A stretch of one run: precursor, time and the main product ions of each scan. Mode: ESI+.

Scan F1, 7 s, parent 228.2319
moz = np.array([228.2320, 84.9598, 200.9187, 210.9508, 88.0757, 67.9198, 50.9136])
abundance = np.array([100, 22, 12, 9, 9, 5, 4])

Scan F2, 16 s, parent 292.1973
moz = np.array([118.0862, 175.1189, 140.0681, 60.0560, 176.0411, 159.0277, 116.0706, 70.0654, 180.0994, 80.9480, 134.0186, 119.0898])
abundance = np.array([100, 47, 31, 5, 5, 4, 4, 3, 3, 2, 2, 2])

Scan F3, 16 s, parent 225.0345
moz = np.array([98.9189, 104.9922, 96.9217, 138.0524, 137.0684, 207.1215, 80.9479, 180.0742, 125.0208, 184.0942, 116.9922, 164.9178, 164.9326, 110.0688, 194.0896, 88.0869, 93.0424, 155.0789, 185.0423, 167.0315, 135.0026, 163.0479])
abundance = np.array([100, 95, 90, 79, 65, 58, 36, 34, 32, 23, 20, 14, 13, 13, 11, 10, 9, 9, 8, 8, 7, 5])

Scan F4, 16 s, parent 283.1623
moz = np.array([166.0838, 140.0681, 283.1623, 167.0872, 74.0966])
abundance = np.array([100, 55, 11, 3, 2])

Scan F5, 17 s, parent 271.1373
moz = np.array([214.0061, 135.0027, 80.9479, 140.0681, 96.9217, 212.9745, 82.9450, 62.9821, 234.9814, 212.9989, 228.9346, 203.0146, 154.0837, 87.9770])
abundance = np.array([100, 65, 56, 40, 25, 15, 13, 8, 7, 5, 4, 3, 2, 2])

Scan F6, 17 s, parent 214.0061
moz = np.array([214.0062, 80.9480, 62.9822, 96.9218, 98.9189, 70.0655, 141.0000, 173.0421, 195.9957, 149.9405, 181.9794, 199.9900, 131.9295, 153.0276, 110.0714, 74.0062, 196.9265, 159.9961])
abundance = np.array([100, 60, 21, 17, 11, 10, 4, 4, 3, 3, 3, 3, 3, 2, 2, 1, 1, 1])

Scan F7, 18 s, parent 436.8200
moz = np.array([80.9480, 135.0028, 82.9450, 203.0148, 158.9962, 219.0177, 169.9857, 191.0406, 200.8588, 198.8625, 177.0074, 96.9218, 258.8173, 140.9035, 98.9753, 200.9746, 200.0404, 132.9872, 194.0225, 260.9301, 164.9194, 280.0930])
abundance = np.array([100, 95, 83, 43, 26, 23, 20, 19, 13, 12, 11, 8, 8, 7, 7, 7, 6, 6, 5, 5, 4, 3])

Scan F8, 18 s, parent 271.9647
moz = np.array([214.0062, 80.9480, 82.9450, 234.9813, 212.9747, 140.0681, 62.9821, 212.9993, 96.9218, 271.9647, 123.0662, 135.0032, 255.1079, 98.9190, 214.9903, 70.0654, 158.9964, 228.9337, 243.0041, 210.9893, 140.0929, 215.0096])
abundance = np.array([100, 94, 30, 19, 15, 14, 11, 11, 10, 10, 8, 5, 5, 4, 4, 3, 3, 3, 3, 3, 3, 2])

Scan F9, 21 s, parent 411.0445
moz = np.array([291.0018, 159.0277, 248.9917, 98.9754, 143.0017, 205.0024, 158.9967, 161.0121, 185.0119, 309.0123, 291.0688, 124.9909, 332.0279, 267.0019, 272.9921, 238.0385, 186.9918, 116.9859, 223.0123, 177.0069, 229.0020, 256.0489])
abundance = np.array([100, 54, 35, 33, 30, 27, 25, 22, 21, 21, 20, 17, 17, 16, 14, 14, 13, 12, 12, 11, 10, 10])

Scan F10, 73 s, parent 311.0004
moz = np.array([287.9846, 224.0231, 206.0123, 178.0174, 180.0329, 311.0004, 198.0435, 305.9947, 56.9653, 288.9282, 247.0389, 242.0330, 90.0574, 62.0364, 147.9132, 87.0062, 153.9857, 60.0804])
abundance = np.array([100, 82, 41, 30, 15, 14, 13, 10, 9, 9, 9, 8, 7, 7, 7, 6, 6, 5])

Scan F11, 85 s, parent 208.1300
moz = np.array([84.9598, 125.9862, 143.9967, 184.9691, 208.1332, 102.9702, 167.0129, 149.0599, 174.9852, 162.0070])
abundance = np.array([100, 25, 21, 14, 11, 9, 8, 7, 3, 3])

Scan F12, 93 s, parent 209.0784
moz = np.array([84.9598, 125.9863, 143.9968, 209.0782, 178.0861, 149.0597, 162.0553, 102.9703, 186.9658, 150.0914, 85.9628, 167.0126, 57.0704, 56.9651, 192.1024, 204.9336])
abundance = np.array([100, 20, 20, 15, 14, 10, 10, 10, 9, 8, 3, 3, 3, 3, 3, 2])

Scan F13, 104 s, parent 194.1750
moz = np.array([135.0440, 58.0656, 109.9586, 111.9683, 188.9248, 136.0473, 107.0492, 141.9703, 129.9789, 138.0662, 170.9733, 170.9140, 153.9483, 176.0704, 108.9611, 71.9521])
abundance = np.array([100, 33, 11, 9, 5, 5, 5, 4, 3, 3, 3, 2, 2, 2, 2, 2])

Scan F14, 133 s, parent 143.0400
moz = np.array([84.9598, 120.0235, 97.0076, 79.0180, 143.0399, 102.9702, 102.0129, 60.9580, 78.9972, 125.9861, 88.0232, 70.0129, 56.9652, 134.0392, 60.9869, 120.9806, 72.9374])
abundance = np.array([100, 95, 19, 18, 13, 12, 10, 7, 7, 6, 6, 5, 4, 4, 4, 3, 2])

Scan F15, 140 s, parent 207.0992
moz = np.array([84.9598, 125.9863, 143.9969, 102.9702, 207.0994, 167.0128, 184.9693, 120.9808])
abundance = np.array([100, 29, 28, 13, 11, 8, 5, 3])

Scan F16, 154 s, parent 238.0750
moz = np.array([215.0591, 59.0496, 206.1176, 233.0697, 197.0486, 238.0763, 178.1228, 56.9652, 195.9574, 172.9419, 103.0755, 122.0600, 216.0629, 190.9527, 84.9600, 81.0701, 219.1020, 219.1697])
abundance = np.array([100, 49, 48, 28, 25, 24, 14, 13, 5, 5, 4, 4, 4, 4, 4, 3, 3, 3])

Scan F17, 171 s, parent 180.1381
moz = np.array([56.9653, 97.9913, 116.0018, 180.1379, 139.0177, 140.0681, 116.9722, 111.9681, 98.9754, 116.9853, 70.9807])
abundance = np.array([100, 54, 18, 17, 7, 5, 5, 3, 3, 2, 2])

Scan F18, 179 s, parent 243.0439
moz = np.array([197.0120, 179.0016, 215.0228, 220.0278, 105.0334, 220.9930, 226.1433, 184.1328, 56.9653, 202.0172, 138.1276, 211.0271, 160.9910, 198.0156, 238.0390, 116.9638, 187.0078, 198.1488])
abundance = np.array([100, 36, 25, 20, 17, 13, 8, 8, 7, 7, 3, 3, 3, 3, 3, 2, 2, 2])

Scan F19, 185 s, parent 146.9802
moz = np.array([123.9643, 64.9276, 146.9802, 124.0148, 105.9537, 122.0191, 118.0650, 97.0078, 137.9798, 123.0227, 128.9506, 64.9552, 121.9662, 120.0237, 119.0859, 91.0542, 84.0445])
abundance = np.array([100, 23, 21, 16, 10, 6, 4, 4, 4, 4, 4, 3, 3, 2, 2, 2, 2])

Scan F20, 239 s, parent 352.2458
moz = np.array([352.2492, 320.1840, 266.0405, 184.8308, 81.0635, 55.0260])
abundance = np.array([100, 4, 3, 2, 2, 2])

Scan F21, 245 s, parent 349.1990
moz = np.array([349.1986, 318.2062, 290.2105, 280.8494, 274.9051, 286.1821, 169.1005, 306.2807, 120.1460, 53.0124])
abundance = np.array([100, 49, 5, 4, 3, 3, 2, 2, 2, 2])

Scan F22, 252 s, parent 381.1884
moz = np.array([362.2325, 381.1835, 363.2328, 330.2052, 117.0902, 316.0037, 58.0766])
abundance = np.array([100, 87, 43, 21, 5, 4, 4])

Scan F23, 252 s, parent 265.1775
moz = np.array([265.1771, 81.0699, 95.0854, 107.0851, 95.0486, 93.0698, 207.1359, 247.1663, 119.0854, 67.0546, 175.0017, 218.1919, 232.1708, 121.1007, 246.1849, 135.1188, 57.0702, 99.0440])
abundance = np.array([100, 2, 2, 2, 2, 2, 2, 2, 2, 1, 1, 1, 1, 1, 1, 1, 1, 1])

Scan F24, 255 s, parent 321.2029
moz = np.array([257.1057, 321.2009, 280.1215, 275.1161, 239.0944, 304.2258, 258.1095, 288.1939, 303.1920])
abundance = np.array([100, 67, 24, 23, 13, 6, 6, 3, 2])

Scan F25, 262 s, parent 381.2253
moz = np.array([381.2251, 210.0795, 350.2375, 339.3386, 77.1039, 60.0300])
abundance = np.array([100, 5, 5, 5, 4, 4])

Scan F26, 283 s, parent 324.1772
moz = np.array([324.1783, 305.2290, 74.9311, 260.9326, 81.0700, 84.9598, 131.9921, 244.2066, 135.1160, 121.0647, 99.9021, 62.0638, 57.0702])
abundance = np.array([100, 9, 5, 5, 4, 4, 4, 4, 4, 4, 4, 3, 3])

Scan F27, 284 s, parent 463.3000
moz = np.array([285.1845, 267.1740, 249.1641, 286.1884, 445.2955, 463.3049, 173.0958, 252.1512, 85.0647, 239.1786, 113.0599, 268.1775, 303.1946, 280.0878, 191.1244, 148.9289, 133.1010, 137.0683, 207.1187, 95.0496, 254.2441, 199.1514])
abundance = np.array([100, 40, 19, 16, 15, 13, 6, 5, 5, 4, 4, 3, 3, 3, 2, 2, 2, 2, 2, 2, 2, 2])

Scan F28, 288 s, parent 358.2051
moz = np.array([335.1888, 317.1780, 358.2044, 336.1928, 353.1998, 318.1831, 107.0847, 56.9652, 80.8730, 79.0285])
abundance = np.array([100, 75, 38, 10, 5, 4, 3, 3, 2, 2])

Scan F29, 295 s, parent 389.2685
moz = np.array([353.2469, 95.0855, 157.1014, 335.2375, 235.1678, 159.1167, 371.2597, 135.1163, 165.8522, 346.7466, 119.0858, 79.0395, 57.0703, 69.0703])
abundance = np.array([100, 29, 25, 24, 22, 20, 18, 18, 16, 16, 15, 13, 13, 12])

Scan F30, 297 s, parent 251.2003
moz = np.array([251.2030, 95.0855, 81.0700, 109.1012, 233.1903, 219.1483, 137.0960, 215.1805, 67.0546, 133.1010, 121.1012, 93.0699, 107.0854, 57.0704, 135.1167, 97.0648, 155.1067, 85.0649, 175.1484, 99.0806, 119.0853, 191.1788])
abundance = np.array([100, 75, 56, 53, 46, 42, 37, 37, 36, 33, 32, 32, 30, 28, 28, 27, 27, 26, 24, 22, 20, 18])

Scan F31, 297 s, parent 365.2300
moz = np.array([365.2302, 250.2166, 206.9287, 325.1700, 70.0653, 126.0520, 347.2655, 135.1168, 86.0715])
abundance = np.array([100, 6, 5, 5, 4, 4, 4, 4, 3])

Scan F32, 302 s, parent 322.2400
moz = np.array([304.2267, 322.2379, 272.2002, 244.2057, 305.2304, 290.2119, 279.1928, 81.0698, 84.9596, 159.1171, 209.1337, 95.0854, 85.0652, 215.1427])
abundance = np.array([100, 45, 38, 24, 8, 5, 4, 3, 3, 3, 2, 2, 2, 2])

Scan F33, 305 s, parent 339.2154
moz = np.array([339.2142, 84.9598, 81.0700, 307.1826, 250.9666, 261.1862, 114.8754, 182.0900, 98.9681])
abundance = np.array([100, 10, 7, 7, 7, 6, 5, 5, 5])

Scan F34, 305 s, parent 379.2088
moz = np.array([379.2081, 339.3275, 171.8303, 315.2390, 141.0098, 64.0233])
abundance = np.array([100, 7, 7, 6, 6, 5])

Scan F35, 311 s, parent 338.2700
moz = np.array([338.2700, 232.9276, 95.0857, 84.9597, 320.2261, 202.7876, 158.9278, 165.0372, 184.7847, 279.2216, 83.0491])
abundance = np.array([100, 9, 7, 6, 6, 5, 5, 4, 4, 4, 4])

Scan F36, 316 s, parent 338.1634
moz = np.array([333.1570, 315.1479, 306.2040, 232.9286, 158.9280, 84.9596, 286.8672, 123.1158])
abundance = np.array([100, 99, 88, 85, 80, 78, 77, 64])

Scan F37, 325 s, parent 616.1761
moz = np.array([616.1762, 557.1628, 498.1496, 558.1649, 499.1537])
abundance = np.array([100, 46, 15, 9, 2])

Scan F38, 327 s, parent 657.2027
moz = np.array([616.1766, 557.1636, 617.1802, 558.1654, 498.1514, 89.0598])
abundance = np.array([100, 33, 19, 7, 6, 4])

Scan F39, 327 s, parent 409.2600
moz = np.array([351.1616, 291.1942, 91.9140, 287.3394, 145.1322, 107.0851, 52.9685])
abundance = np.array([100, 93, 81, 80, 70, 69, 58])

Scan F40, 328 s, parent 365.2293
moz = np.array([365.2297, 332.2584, 333.2589, 206.9286, 138.0542, 301.1099, 347.2233, 290.0415])
abundance = np.array([100, 7, 4, 1, 1, 1, 1, 1])

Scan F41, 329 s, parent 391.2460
moz = np.array([391.2474, 149.0232, 217.0143, 133.0725, 157.8278, 116.0912])
abundance = np.array([100, 31, 7, 6, 6, 6])

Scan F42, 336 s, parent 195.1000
moz = np.array([113.9636, 131.9742, 154.9901, 72.9373, 167.0702, 95.0491, 71.9521, 90.9476, 127.9792, 112.9666, 149.0596, 135.0439])
abundance = np.array([100, 31, 21, 15, 8, 8, 4, 4, 3, 3, 2, 2])

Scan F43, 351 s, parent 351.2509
moz = np.array([351.2514, 311.1518, 81.0702, 95.0854, 109.1015, 67.0546, 69.0701, 84.9599, 315.2280, 231.1003, 91.0542, 119.0855, 93.0700, 255.0033, 71.0858, 57.0702, 53.9643])
abundance = np.array([100, 11, 10, 9, 7, 7, 6, 6, 6, 6, 5, 5, 5, 5, 5, 5, 4])

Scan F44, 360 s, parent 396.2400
moz = np.array([355.2149, 373.2260, 396.2425, 337.2061, 379.3138, 85.0284, 356.2209, 374.2268, 173.0457, 232.0953, 117.8843, 121.0546, 129.0451])
abundance = np.array([100, 40, 32, 18, 9, 6, 4, 3, 3, 2, 2, 2, 2])

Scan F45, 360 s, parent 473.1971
moz = np.array([473.1974, 455.1866, 319.1940, 154.9416, 210.9677, 172.9521, 337.2042, 228.9781, 136.9311, 360.2207, 399.1618, 192.9577, 456.1882, 195.9677, 233.9840, 177.9573, 190.9626, 320.1970, 251.9949, 338.2077, 317.1775, 417.1710])
abundance = np.array([100, 48, 38, 35, 32, 27, 24, 22, 17, 9, 8, 6, 6, 5, 5, 4, 4, 3, 3, 2, 2, 1])

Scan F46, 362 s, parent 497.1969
moz = np.array([479.1866, 343.1942, 210.9678, 154.9415, 172.9523, 497.1972, 228.9781, 136.9311, 480.1906, 423.1606, 344.1978, 473.1983, 184.0731, 361.2030, 195.9681, 384.2213, 190.9626, 192.9577, 233.9834, 56.9653, 104.1068, 177.9580])
abundance = np.array([100, 72, 27, 23, 21, 21, 20, 14, 11, 7, 6, 6, 5, 5, 5, 4, 4, 4, 4, 3, 3, 3])

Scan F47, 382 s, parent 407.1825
moz = np.array([407.1826, 343.1564, 325.1454, 366.1746, 384.1600, 343.3117, 84.0808, 323.1335, 326.1470, 129.0523, 361.3192, 341.1383, 241.1470, 95.0854, 55.9663])
abundance = np.array([100, 26, 22, 11, 4, 3, 3, 3, 2, 1, 1, 1, 1, 1, 1])

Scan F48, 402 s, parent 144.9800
moz = np.array([121.9660, 144.9820, 62.9294, 103.9555, 122.0191, 135.9817, 81.0144])
abundance = np.array([100, 23, 23, 12, 6, 3, 2])

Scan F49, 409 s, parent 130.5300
moz = np.array([87.0040, 113.9635, 77.9989, 110.0199, 88.0042, 94.0118, 111.0201, 99.0136, 97.0094, 96.0092, 115.9639, 86.0063, 85.0066])
abundance = np.array([100, 43, 28, 22, 17, 8, 5, 5, 4, 4, 3, 3, 2])

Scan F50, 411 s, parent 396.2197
moz = np.array([337.1821, 355.1932, 378.2082, 335.1670, 338.1852, 353.1770, 356.1959, 376.1952, 121.1009, 81.0700, 369.2083, 333.1503, 379.3098, 331.1360, 95.0858, 119.0857, 379.2127])
abundance = np.array([100, 49, 40, 35, 9, 8, 4, 4, 4, 4, 3, 3, 3, 3, 3, 2, 2])

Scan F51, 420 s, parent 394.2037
moz = np.array([371.1879, 353.1769, 394.2039, 351.1615, 354.1801, 372.1907, 155.0100, 109.1014, 385.2036, 67.0545, 83.0856, 81.0703, 377.3052, 95.0854, 256.9733, 88.0760, 301.8638, 71.0855, 144.8969])
abundance = np.array([100, 77, 48, 18, 12, 11, 4, 4, 4, 4, 4, 4, 3, 3, 3, 3, 2, 2, 2])

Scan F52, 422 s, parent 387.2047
moz = np.array([285.1731, 346.1408, 303.1838, 308.1890, 341.1989, 267.1611, 345.1471, 387.2087, 286.1768, 348.2865, 347.2196, 347.1442, 326.2029, 131.0018, 304.1890, 382.2275, 69.0703, 335.2169, 57.0703, 112.9911, 149.0116, 85.1013])
abundance = np.array([100, 73, 54, 22, 13, 12, 9, 9, 8, 7, 7, 6, 6, 3, 3, 3, 3, 3, 3, 2, 2, 2])

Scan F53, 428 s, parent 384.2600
moz = np.array([348.2870, 343.2217, 361.2313, 349.2904, 344.1442, 84.9599, 81.0336, 69.0704, 349.2357, 129.0547, 95.0855, 97.1008, 55.0548, 81.0698, 99.9507, 98.1162, 69.0337, 71.0859, 67.0826])
abundance = np.array([100, 41, 13, 12, 7, 5, 4, 4, 4, 4, 4, 3, 3, 3, 3, 3, 3, 3, 3])

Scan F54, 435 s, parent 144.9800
moz = np.array([121.9661, 62.9294, 144.9821, 103.9555, 135.9817])
abundance = np.array([100, 22, 18, 14, 2])

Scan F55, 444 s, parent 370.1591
moz = np.array([370.1592, 329.2080, 352.1946, 57.0703, 330.2130, 324.3262, 95.0854, 67.0547, 81.0701, 69.0701, 178.1295, 71.0855, 72.9376, 83.0855, 68.9169, 90.9469, 149.8220, 55.0546])
abundance = np.array([100, 83, 6, 4, 4, 4, 4, 4, 4, 3, 3, 3, 3, 3, 3, 3, 2, 2])

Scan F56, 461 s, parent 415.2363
moz = np.array([376.3185, 377.3218, 313.2044, 378.3245, 331.2150, 336.2206, 295.1936, 119.0852])
abundance = np.array([100, 50, 14, 13, 5, 4, 4, 3])

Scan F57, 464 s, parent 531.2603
moz = np.array([531.2603, 375.1711, 319.1093, 431.2329, 487.2964, 376.1760, 263.0476, 499.3598, 398.7179, 57.0704, 80.9481])
abundance = np.array([100, 10, 9, 3, 3, 2, 2, 2, 2, 2, 1])

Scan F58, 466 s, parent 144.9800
moz = np.array([121.9661, 62.9294, 144.9821, 103.9555])
abundance = np.array([100, 22, 16, 16])

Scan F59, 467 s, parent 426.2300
moz = np.array([329.1770, 146.9738, 352.1933, 311.1658, 347.1883, 309.1503, 385.2063, 307.1348, 327.1618, 169.9897, 164.9842, 370.2037, 330.1800, 384.1657, 393.2204, 72.9375, 350.1770, 343.1925, 184.9901, 367.1945, 426.2264, 113.9638])
abundance = np.array([100, 41, 28, 27, 26, 22, 13, 13, 11, 10, 9, 8, 8, 6, 6, 6, 5, 5, 4, 4, 4, 4])

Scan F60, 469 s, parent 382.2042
moz = np.array([354.2091, 364.2632, 352.1927, 72.9373, 198.0921, 382.2019, 129.0477, 145.0425, 355.2123, 89.9636, 128.9631, 224.1073, 210.0916, 113.9635, 336.8950, 146.9739, 81.0701, 199.1003, 363.3174, 218.8692, 159.9684, 57.0703])
abundance = np.array([100, 41, 27, 20, 18, 13, 13, 12, 11, 11, 9, 8, 4, 4, 4, 4, 3, 3, 3, 3, 3, 3])

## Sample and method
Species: Mus musculus
MS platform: Q Exactive
This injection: method: C18 reverse phase, positive mode, Q Exactive; treatment: sleep deprivation; material: serum; extract: methanol-water (4:1); strain: C57BL/6N
Title: ONR Primary - plasma
MassIVE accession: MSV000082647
